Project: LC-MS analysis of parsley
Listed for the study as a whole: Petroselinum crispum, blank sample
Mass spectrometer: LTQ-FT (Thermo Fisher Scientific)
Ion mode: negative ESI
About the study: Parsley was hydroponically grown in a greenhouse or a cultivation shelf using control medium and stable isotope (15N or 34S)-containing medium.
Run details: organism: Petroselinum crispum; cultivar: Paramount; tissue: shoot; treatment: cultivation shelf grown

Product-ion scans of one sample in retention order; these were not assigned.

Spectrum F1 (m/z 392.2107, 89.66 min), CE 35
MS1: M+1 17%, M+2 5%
(277.1707 0.21)
(276.1646 1.00)

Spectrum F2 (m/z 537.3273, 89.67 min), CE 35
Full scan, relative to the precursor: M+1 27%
(520.3859 0.06)
(492.1674 1.00)
(476.3145 0.10)
(243.2304 0.05)

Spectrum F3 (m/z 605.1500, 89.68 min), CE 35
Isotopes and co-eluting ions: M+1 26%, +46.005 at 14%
(563.3206 0.71)
(545.2429 0.33)
(473.2162 0.47)
(443.4011 0.05)
(269.0764 1.00)

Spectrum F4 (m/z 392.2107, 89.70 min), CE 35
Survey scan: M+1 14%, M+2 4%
(277.1978 0.34)
(276.1878 1.00)

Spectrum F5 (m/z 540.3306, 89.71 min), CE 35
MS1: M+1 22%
(494.3002 0.07)
(480.3373 1.00)

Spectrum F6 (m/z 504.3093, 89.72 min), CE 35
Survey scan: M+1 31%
(307.3395 1.00)

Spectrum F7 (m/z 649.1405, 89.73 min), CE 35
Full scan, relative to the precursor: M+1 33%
(632.4304 0.09)
(631.4167 0.11)
(622.3587 0.09)
(614.5138 0.07)
(613.3078 0.05)
(607.5145 0.06)
(606.3060 1.00)
(605.2973 0.06)
(604.4066 0.09)
(593.5530 0.07)
(588.1656 0.06)
(573.3630 0.19)
(560.3652 0.04)
(550.2396 0.06)
(501.3445 0.15)
(484.5117 0.11)
(270.9673 0.08)
(206.0359 0.05)

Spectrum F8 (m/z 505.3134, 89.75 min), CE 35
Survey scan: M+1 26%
(308.3055 0.59)
(307.3189 1.00)

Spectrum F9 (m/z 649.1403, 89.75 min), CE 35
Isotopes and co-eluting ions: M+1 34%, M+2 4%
(641.4272 0.05)
(632.8970 0.16)
(631.8052 0.54)
(613.8385 0.18)
(608.4073 0.06)
(606.5357 1.00)
(605.9229 0.65)
(604.4057 0.30)
(603.3430 0.17)
(582.3334 0.05)
(564.0320 0.09)
(555.0756 0.23)
(524.3900 0.05)
(512.2889 0.12)
(509.2207 0.06)
(479.2717 0.10)
(429.1830 0.17)
(344.9251 0.04)
(327.2845 0.05)
(325.3599 0.09)
(323.1032 0.06)
(319.1750 0.07)
(299.1754 0.05)
(281.0459 0.06)

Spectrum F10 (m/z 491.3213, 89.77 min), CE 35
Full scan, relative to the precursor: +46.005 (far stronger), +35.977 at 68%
(476.0655 0.07)
(473.2532 1.00)
(456.2573 0.63)
(455.1816 0.49)
(454.2884 0.41)
(453.4281 0.07)
(447.3885 0.14)
(445.2667 0.67)
(433.3253 0.07)
(431.1770 0.08)
(425.2819 0.08)
(416.3605 0.05)
(409.3404 0.09)
(406.9443 0.15)
(401.4320 0.11)
(392.6671 0.16)
(325.7081 0.25)
(322.0236 0.04)
(311.3508 0.09)
(295.3377 0.09)
(253.1545 0.40)
(243.2277 0.06)
(235.1277 0.33)
(192.9832 0.05)

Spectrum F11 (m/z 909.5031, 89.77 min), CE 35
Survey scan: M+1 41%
(891.1703 1.00)
(874.4509 0.40)
(865.6302 0.15)
(844.8860 0.28)
(830.7343 0.17)
(825.1204 0.31)
(770.6027 0.42)
(735.2034 0.08)
(732.9029 0.56)
(726.7310 0.32)
(614.5498 0.56)
(570.8743 0.15)
(564.6559 0.14)
(382.2584 0.09)
(319.1006 0.14)
(300.0954 0.17)

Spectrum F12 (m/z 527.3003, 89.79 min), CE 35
(510.3232 0.50)
(509.4047 0.52)
(491.5525 0.08)
(484.1039 0.13)
(465.4209 0.12)
(463.1319 1.00)
(443.0289 0.98)
(437.3069 0.06)
(423.2923 0.08)
(404.7540 0.08)
(324.2192 0.17)
(299.1187 0.20)
(224.9388 0.24)

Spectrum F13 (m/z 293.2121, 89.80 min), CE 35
(275.1876 0.94)
(249.2299 1.00)
(233.2426 0.12)
(185.0663 0.09)
(165.0139 0.08)
(153.1044 0.12)
(139.1118 0.14)
(137.0481 0.12)
(113.0442 0.12)

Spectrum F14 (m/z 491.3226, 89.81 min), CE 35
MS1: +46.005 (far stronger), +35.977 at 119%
(473.2072 0.10)
(456.2387 0.04)
(455.2790 0.12)
(447.3768 0.08)
(445.4933 0.11)
(417.2981 0.05)
(255.2755 1.00)
(253.2799 0.05)

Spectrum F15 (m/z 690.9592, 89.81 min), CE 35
(681.7213 0.59)
(673.3817 0.38)
(672.4866 0.41)
(664.5215 0.12)
(657.7064 0.38)
(655.1450 0.38)
(647.8458 0.75)
(644.7745 0.14)
(644.1606 1.00)
(627.2684 0.35)
(615.6589 0.25)
(614.5850 0.18)
(606.4929 0.19)
(601.8685 0.09)
(596.4228 0.12)
(588.2234 0.20)
(565.5854 0.15)
(563.2874 0.10)
(475.4553 0.39)
(455.3664 0.10)
(447.0020 0.23)
(434.7488 0.29)
(419.0210 0.70)
(380.2592 0.11)
(375.0917 0.13)
(293.7284 0.37)
(291.2865 0.19)
(241.1375 0.11)

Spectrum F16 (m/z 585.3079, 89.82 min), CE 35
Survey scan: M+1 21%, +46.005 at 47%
(570.2502 0.30)
(568.5595 0.77)
(567.3494 0.33)
(550.2402 0.63)
(548.9524 0.15)
(545.5084 0.33)
(541.3290 0.46)
(530.8371 0.22)
(527.8040 0.64)
(504.9828 0.08)
(501.4355 0.17)
(491.6725 0.17)
(488.4449 0.11)
(483.1568 0.13)
(457.3221 0.42)
(443.2433 0.26)
(435.2297 0.42)
(417.2213 0.36)
(357.2422 1.00)
(340.9924 0.33)
(337.1815 0.74)
(327.3545 0.17)
(313.2871 0.55)
(306.1512 0.33)
(261.3118 0.19)
(237.2117 0.53)

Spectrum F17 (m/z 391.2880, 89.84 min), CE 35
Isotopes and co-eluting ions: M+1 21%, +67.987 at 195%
(345.2513 0.09)
(276.1656 1.00)

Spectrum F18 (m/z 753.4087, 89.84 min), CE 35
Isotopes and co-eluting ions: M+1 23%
(709.4755 0.09)
(707.4794 1.00)
(475.2880 0.08)
(457.3761 0.25)
(249.1698 0.09)
(239.1379 0.07)
(221.1494 0.06)

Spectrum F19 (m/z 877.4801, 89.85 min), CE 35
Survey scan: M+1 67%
(867.9636 0.08)
(859.9691 0.26)
(858.6558 0.09)
(845.4041 0.23)
(841.2780 0.28)
(833.0159 0.35)
(831.3165 1.00)
(816.8837 0.06)
(813.6231 0.06)
(812.9897 0.64)
(793.2832 0.23)
(760.5965 0.10)
(757.4897 0.11)
(749.5919 0.09)
(731.5100 0.11)
(715.6942 0.07)
(677.8846 0.18)
(619.4157 0.14)
(537.0840 0.06)
(528.1862 0.11)
(521.3464 0.16)
(475.4962 0.08)

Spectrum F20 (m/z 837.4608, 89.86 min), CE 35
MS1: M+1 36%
(823.1789 0.27)
(819.6092 0.77)
(818.6547 1.00)
(815.4232 0.31)
(808.7647 0.38)
(801.5698 0.55)
(793.6341 0.80)
(791.8338 0.65)
(790.4689 0.71)
(777.5922 0.35)
(776.9122 0.16)
(772.4767 0.12)
(763.5129 0.24)
(761.1679 0.26)
(753.2271 0.28)
(737.6257 0.09)
(707.4507 0.33)
(684.7701 0.10)
(627.4767 0.23)
(620.9573 0.20)
(581.2535 0.10)
(579.6109 0.19)
(555.2465 0.25)
(493.9381 0.27)
(477.1452 0.49)
(465.5680 0.48)
(415.3954 0.87)
(397.3010 0.15)

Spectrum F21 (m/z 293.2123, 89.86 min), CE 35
(275.8348 0.07)
(275.0071 0.82)
(249.2720 1.00)
(233.2268 0.06)
(199.1417 0.04)
(185.0573 0.06)
(178.9961 0.08)
(163.1851 0.05)
(153.0896 0.13)
(138.9678 0.09)
(137.0766 0.11)
(125.1604 0.05)
(113.1119 0.11)

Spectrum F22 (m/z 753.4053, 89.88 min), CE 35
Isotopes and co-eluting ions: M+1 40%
(735.4480 0.06)
(709.6821 0.07)
(707.3434 1.00)
(689.3325 0.09)
(485.3492 0.07)
(475.5432 0.08)
(457.1694 0.17)
(249.1889 0.14)
(221.1311 0.04)

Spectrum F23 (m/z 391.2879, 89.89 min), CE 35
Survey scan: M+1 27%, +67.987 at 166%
(373.3446 0.05)
(345.2777 0.14)
(276.1392 1.00)

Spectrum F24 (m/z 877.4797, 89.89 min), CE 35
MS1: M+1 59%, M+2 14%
(877.4668 0.22)
(858.9046 0.44)
(841.6432 0.14)
(832.3878 0.13)
(831.5377 0.52)
(830.9244 0.50)
(824.5808 0.09)
(821.4271 0.08)
(818.3636 0.13)
(813.0041 1.00)
(801.7807 0.33)
(779.5943 0.12)
(759.5198 0.25)
(743.6713 0.27)
(715.5817 0.09)
(668.9904 0.08)
(667.5045 0.12)
(621.3743 0.21)
(569.3858 0.08)
(554.9727 0.15)
(552.1544 0.18)
(545.6003 0.24)
(529.8655 0.08)
(504.2029 0.08)
(459.5308 0.29)
(397.0396 0.20)
(364.9268 0.12)
(317.3135 0.19)

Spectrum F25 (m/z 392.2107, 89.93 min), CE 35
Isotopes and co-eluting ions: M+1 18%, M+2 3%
(276.1923 1.00)

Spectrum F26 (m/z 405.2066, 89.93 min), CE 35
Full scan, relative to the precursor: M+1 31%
(387.4479 0.77)
(386.8290 0.22)
(377.3054 0.35)
(376.2924 0.26)
(363.3181 0.10)
(361.3853 1.00)
(360.7669 0.16)
(359.2234 0.12)
(349.2192 0.65)
(348.3330 0.23)
(347.3340 0.08)
(341.0937 0.08)
(334.2791 0.08)
(333.2254 0.15)
(327.3881 0.11)
(311.2009 0.17)
(307.0583 0.20)
(305.3291 0.10)
(304.2299 0.20)
(299.2486 0.54)
(290.2493 0.12)
(289.2121 0.29)
(276.1901 0.09)
(237.0465 0.11)
(175.0587 0.12)
(163.0526 0.15)
(145.0183 0.12)
(119.0396 0.09)

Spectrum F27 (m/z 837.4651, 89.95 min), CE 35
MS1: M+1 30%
(837.4747 0.18)
(833.1021 0.31)
(819.7529 0.43)
(805.2575 0.06)
(800.5446 0.41)
(794.7064 0.06)
(792.9982 0.45)
(791.7109 1.00)
(790.7384 0.59)
(775.7934 0.04)
(773.4885 0.15)
(768.3284 0.29)
(753.4807 0.07)
(732.6057 0.20)
(725.7930 0.11)
(693.3130 0.12)
(680.5717 0.33)
(675.3195 0.36)
(667.9491 0.05)
(564.7278 0.22)
(542.7242 0.24)
(541.4618 0.14)
(479.3804 0.06)
(471.2667 0.23)
(399.3105 0.08)
(277.2796 0.14)
(254.2591 0.17)
(251.2637 0.13)

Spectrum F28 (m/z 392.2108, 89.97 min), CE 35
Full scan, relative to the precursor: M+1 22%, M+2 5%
(276.1402 1.00)

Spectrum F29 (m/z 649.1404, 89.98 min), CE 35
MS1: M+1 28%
(639.5810 0.12)
(633.6608 0.09)
(631.0318 0.34)
(605.2990 1.00)
(602.9114 0.34)
(592.9425 0.12)
(590.2677 0.08)
(578.5345 0.04)
(543.2581 0.04)
(525.3649 0.04)
(485.1776 0.05)
(464.5692 0.06)
(380.0088 0.10)
(367.2245 0.04)

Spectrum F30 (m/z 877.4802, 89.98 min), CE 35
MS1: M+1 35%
(860.2582 0.24)
(842.5473 0.05)
(834.5648 0.05)
(832.5325 0.15)
(831.7464 1.00)
(821.6125 0.18)
(819.5842 0.16)
(814.2394 0.12)
(788.1616 0.06)
(761.7322 0.15)
(721.8909 0.10)
(615.3688 0.14)
(570.5780 0.19)
(547.3965 0.07)
